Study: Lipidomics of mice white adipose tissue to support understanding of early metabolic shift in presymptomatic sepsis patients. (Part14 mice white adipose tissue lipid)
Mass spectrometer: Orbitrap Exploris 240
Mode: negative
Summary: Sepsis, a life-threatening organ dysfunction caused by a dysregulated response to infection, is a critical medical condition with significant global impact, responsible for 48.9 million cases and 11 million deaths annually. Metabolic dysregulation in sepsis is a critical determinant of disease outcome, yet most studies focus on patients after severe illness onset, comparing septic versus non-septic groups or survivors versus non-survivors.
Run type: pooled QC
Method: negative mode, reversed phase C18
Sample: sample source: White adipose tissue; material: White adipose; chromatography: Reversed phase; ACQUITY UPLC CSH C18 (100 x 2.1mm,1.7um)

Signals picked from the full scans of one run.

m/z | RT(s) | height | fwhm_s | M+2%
1248.118 | 836 | 2.8e6 | 3 | -
299.043 | 836 | 2.8e6 | 4 | -
1248.463 | 836 | 2.4e6 | 3 | -
1273.303 | 836 | 1.7e6 | 4 | -
935.112 | 836 | 1.5e6 | 5 | -
203.074 | 836 | 1.5e6 | 3 | -
1294.197 | 836 | 1.3e6 | 3 | -
880.138 | 836 | 1.2e6 | 5 | -
312.333 | 836 | 1.1e6 | 3 | -
1248.556 | 836 | 1.0e6 | 3 | -
1254.207 | 836 | 9.2e5 | 4 | -
201.071 | 836 | 8.7e5 | 4 | -
720.614 | 836 | 8.7e5 | 4 | -
312.083 | 836 | 8.3e5 | 3 | -
1015.199 | 836 | 8.3e5 | 12 | -
1303.224 | 836 | 7.8e5 | 3 | -
312.582 | 836 | 6.9e5 | 3 | -
312.073 | 836 | 6.8e5 | 3 | -
1182.177 | 836 | 6.3e5 | 12 | -
654.090 | 836 | 5.9e5 | 7 | -
1071.097 | 836 | 5.3e5 | 5 | -
1104.182 | 836 | 4.2e5 | 14 | -
288.936 | 836 | 4.1e5 | 6 | -
522.083 | 837 | 2.9e6 | 3 | -
523.080 | 837 | 2.0e6 | 3 | -
936.111 | 837 | 1.9e6 | 5 | 36
879.213 | 837 | 9.8e5 | 5 | -
877.212 | 837 | 9.5e5 | 5 | -
878.215 | 837 | 8.6e5 | 5 | -
311.833 | 837 | 8.2e5 | 3 | -
653.089 | 837 | 8.0e5 | 5 | -
896.156 | 837 | 6.4e5 | 4 | -
655.160 | 837 | 5.4e5 | 5 | -
1388.164 | 837 | 5.3e5 | 10 | -
1102.259 | 838 | 3.6e6 | 3 | 52
1101.260 | 838 | 3.1e6 | 4 | -
1149.093 | 838 | 9.2e5 | 4 | -
1327.192 | 838 | 2.5e6 | 25 | 78
913.662 | 838 | 7.3e5 | 5 | -
671.099 | 839 | 1.5e6 | 6 | 59
1014.198 | 839 | 1.4e6 | 12 | -
1278.299 | 839 | 8.7e5 | 6 | 80
1336.197 | 839 | 7.9e5 | 8 | -
667.140 | 839 | 5.8e5 | 2 | -
1387.164 | 839 | 5.3e5 | 5 | -
1214.220 | 839 | 4.3e5 | 3 | -
1272.223 | 839 | 4.2e5 | 6 | -
1193.097 | 839 | 4.2e5 | 3 | -
1389.161 | 839 | 3.9e5 | 4 | -
1183.267 | 840 | 9.1e5 | 3 | 88
1323.107 | 840 | 8.7e5 | 4 | -
1205.068 | 840 | 8.6e5 | 5 | 102
1111.306 | 840 | 6.8e5 | 3 | -
1295.114 | 840 | 5.0e5 | 3 | -
311.169 | 840 | 4.7e5 | 17 | -
1056.050 | 840 | 4.2e5 | 6 | -
1252.067 | 840 | 3.9e5 | 4 | 93
1206.172 | 840 | 3.3e6 | 6 | -
1164.221 | 840 | 7.5e5 | 3 | -
1194.159 | 840 | 7.2e5 | 3 | 76
1340.186 | 840 | 6.4e5 | 7 | -
1209.168 | 840 | 6.0e5 | 5 | -
858.667 | 840 | 5.4e5 | 5 | -
1184.129 | 840 | 5.4e5 | 3 | -
1380.222 | 840 | 5.2e5 | 5 | -
1298.109 | 840 | 4.8e5 | 5 | -
1193.162 | 840 | 4.4e5 | 3 | -
1202.191 | 840 | 4.2e5 | 3 | -
952.163 | 840 | 3.3e5 | 5 | -
1338.194 | 841 | 1.5e6 | 11 | -
1133.132 | 842 | 6.3e5 | 6 | -
1233.261 | 842 | 2.7e6 | 3 | -
996.077 | 842 | 1.6e6 | 5 | 61
995.077 | 842 | 1.3e6 | 7 | -
1132.134 | 842 | 5.2e5 | 6 | -
1042.086 | 842 | 4.4e5 | 7 | 56
1041.084 | 842 | 4.1e5 | 3 | -
803.105 | 843 | 1.2e6 | 6 | -
1125.211 | 843 | 6.9e5 | 4 | 89
1091.222 | 843 | 3.7e6 | 5 | -
1154.165 | 843 | 1.8e6 | 3 | 84
1144.133 | 843 | 1.4e6 | 5 | -
1148.133 | 843 | 7.6e5 | 3 | -
1123.234 | 843 | 5.4e5 | 3 | -
1114.227 | 843 | 4.3e5 | 5 | -
806.104 | 843 | 3.9e5 | 5 | -
875.685 | 843 | 3.6e5 | 3 | -
811.126 | 843 | 3.4e5 | 6 | 70
637.589 | 844 | 3.5e5 | 4 | -
1369.150 | 846 | 2.7e6 | 29 | 62
1367.150 | 846 | 2.0e6 | 8 | -
711.631 | 846 | 5.7e5 | 5 | -
696.615 | 846 | 4.1e5 | 3 | -
596.101 | 846 | 3.7e5 | 6 | -
1405.127 | 846 | 3.7e5 | 4 | 67
1296.115 | 846 | 3.3e5 | 3 | -
1277.300 | 847 | 7.0e5 | 5 | -
1183.199 | 847 | 5.2e5 | 5 | 87
935.112 | 847 | 1.2e6 | 5 | 73
206.973 | 847 | 6.4e5 | 14 | -
1206.082 | 847 | 5.4e5 | 12 | -
325.184 | 847 | 4.9e5 | 418 | -
1373.154 | 847 | 4.8e5 | 4 | -
1182.196 | 847 | 3.9e5 | 5 | -
1097.202 | 848 | 3.5e6 | 7 | -
1153.188 | 848 | 2.5e6 | 5 | 59
1229.204 | 848 | 2.4e6 | 5 | 109
1151.192 | 848 | 1.9e6 | 5 | -
1214.128 | 848 | 5.9e5 | 6 | -
1344.160 | 848 | 4.2e5 | 5 | -
954.123 | 848 | 3.9e5 | 8 | -
1204.097 | 848 | 3.6e5 | 7 | -
953.120 | 848 | 3.6e5 | 5 | -
698.586 | 849 | 3.0e6 | 4 | 36
725.605 | 849 | 1.2e6 | 4 | -
776.602 | 849 | 1.2e6 | 4 | 15
662.608 | 849 | 1.1e6 | 4 | -
1345.159 | 849 | 6.8e5 | 5 | 49
1401.230 | 849 | 5.8e5 | 5 | -
1422.174 | 849 | 4.9e5 | 5 | -
807.533 | 849 | 4.5e5 | 3 | -
1150.142 | 849 | 4.1e5 | 3 | -
1174.206 | 849 | 3.7e5 | 8 | -
389.076 | 849 | 1.1e6 | 5 | -
996.077 | 849 | 9.5e5 | 4 | -
1091.125 | 849 | 8.5e5 | 4 | -
435.082 | 849 | 6.2e5 | 6 | -
682.599 | 850 | 1.6e6 | 4 | 12
1243.238 | 850 | 1.6e6 | 3 | 57
1319.256 | 850 | 1.4e6 | 3 | -
1241.238 | 850 | 9.5e5 | 3 | -
1363.208 | 850 | 5.5e5 | 3 | -
1285.193 | 850 | 5.2e5 | 3 | 79
842.672 | 850 | 5.1e5 | 3 | -
672.571 | 850 | 3.5e5 | 3 | -
1343.161 | 850 | 3.4e5 | 5 | -
1296.135 | 850 | 3.3e5 | 3 | -
521.082 | 851 | 2.9e6 | 4 | 35
1143.207 | 851 | 8.6e5 | 4 | -
1072.167 | 851 | 6.4e5 | 9 | -
1101.191 | 851 | 2.2e6 | 8 | 31
1402.184 | 851 | 1.7e6 | 6 | -
1145.096 | 851 | 1.6e6 | 8 | -
611.133 | 851 | 1.2e6 | 5 | 28
1192.100 | 851 | 7.2e5 | 6 | -
1330.193 | 851 | 4.8e5 | 11 | -
1414.153 | 852 | 2.4e6 | 12 | -
1422.244 | 852 | 9.2e5 | 7 | -
597.100 | 852 | 4.0e5 | 8 | -
298.046 | 853 | 3.1e6 | 3 | -
1353.191 | 853 | 3.1e6 | 18 | -
1357.188 | 853 | 2.2e6 | 18 | -
299.043 | 853 | 2.0e6 | 3 | -
1321.122 | 853 | 1.8e6 | 3 | -
951.233 | 853 | 1.7e6 | 3 | 70
1413.150 | 853 | 1.7e6 | 5 | -
671.099 | 853 | 1.0e6 | 4 | 38
1009.131 | 853 | 9.5e5 | 5 | 79
203.074 | 853 | 8.5e5 | 3 | -
330.589 | 853 | 8.2e5 | 3 | -
792.143 | 853 | 8.0e5 | 3 | -
595.099 | 853 | 7.4e5 | 8 | -
1335.304 | 853 | 7.0e5 | 3 | -
734.630 | 853 | 6.7e5 | 4 | -
955.230 | 853 | 5.9e5 | 3 | -
787.074 | 853 | 5.7e5 | 4 | -
596.101 | 853 | 5.6e5 | 7 | -
1379.229 | 853 | 5.1e5 | 16 | -
1266.141 | 853 | 4.6e5 | 7 | -
206.997 | 853 | 4.3e5 | 3 | -
1315.194 | 853 | 4.1e5 | 10 | -
1419.240 | 853 | 3.9e5 | 6 | -
1433.122 | 853 | 3.9e5 | 18 | -
1101.271 | 853 | 3.0e6 | 4 | 28
1099.272 | 853 | 2.6e6 | 4 | -
1321.537 | 853 | 2.1e6 | 3 | -
1323.116 | 853 | 2.1e6 | 5 | 63
1429.116 | 853 | 2.1e6 | 13 | -
203.087 | 853 | 2.0e6 | 5 | -
1347.323 | 853 | 1.9e6 | 5 | 106
1403.184 | 853 | 1.7e6 | 6 | 46
1375.244 | 853 | 1.0e6 | 3 | 89
1473.124 | 853 | 9.2e5 | 5 | 104
1271.229 | 853 | 8.1e5 | 10 | -
330.838 | 853 | 7.9e5 | 3 | -
803.196 | 853 | 7.7e5 | 4 | -
804.198 | 853 | 7.2e5 | 3 | -
878.214 | 853 | 6.6e5 | 6 | -
678.604 | 853 | 6.0e5 | 3 | -
1366.213 | 853 | 5.6e5 | 7 | -
330.338 | 853 | 5.6e5 | 3 | -
862.654 | 853 | 5.1e5 | 7 | -
201.071 | 853 | 4.9e5 | 3 | -
1194.101 | 853 | 4.7e5 | 11 | -
730.178 | 853 | 3.9e5 | 16 | -
1339.065 | 853 | 3.7e5 | 11 | -
1334.299 | 853 | 3.6e5 | 3 | -
227.495 | 853 | 3.5e5 | 3 | -
1235.248 | 853 | 3.4e5 | 4 | -
1415.152 | 854 | 2.6e6 | 12 | 70
